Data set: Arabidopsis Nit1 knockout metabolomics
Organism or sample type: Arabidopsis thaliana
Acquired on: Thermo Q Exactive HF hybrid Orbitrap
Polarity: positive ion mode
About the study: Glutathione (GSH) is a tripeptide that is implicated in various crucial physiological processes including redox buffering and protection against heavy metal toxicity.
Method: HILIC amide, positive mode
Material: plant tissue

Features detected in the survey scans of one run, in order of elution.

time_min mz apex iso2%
9.59 204.135 1.4e6 -
9.59 527.159 7.3e5 -
9.59 226.116 5.4e5 -
9.60 293.182 1.1e6 -
9.60 216.207 6.5e5 -
9.61 130.050 2.9e6 -
9.61 147.077 2.2e6 -
9.62 218.072 1.1e6 -
9.62 276.167 8.2e5 -
9.63 260.053 1.0e6 -
9.63 102.055 1.4e6 -
9.64 250.094 6.2e5 -
9.65 304.187 8.5e5 -
9.65 360.150 6.9e5 -
9.65 296.030 5.6e5 -
9.66 365.106 1.2e6 -
9.66 88.076 5.0e6 -
9.66 262.104 7.4e5 -
9.67 102.055 1.3e6 -
9.69 211.065 6.2e5 -
9.70 88.076 5.1e6 -
9.70 84.045 1.3e6 -
9.70 61.040 9.0e5 -
9.70 184.986 8.6e5 40
9.70 302.117 6.4e5 -
9.71 74.097 2.7e6 -
9.71 204.135 7.0e5 -
9.71 276.156 5.5e5 -
9.73 214.102 6.7e5 -
9.73 259.148 6.6e5 -
9.74 118.086 3.4e6 -
9.74 74.097 2.7e6 -
9.74 424.103 6.1e5 -
9.74 233.186 5.4e5 -
9.75 289.162 6.6e5 -
9.75 337.172 6.0e5 -
9.77 102.055 1.2e6 -
9.77 298.188 4.0e6 -
9.77 379.085 1.8e6 -
9.77 277.140 6.0e5 -
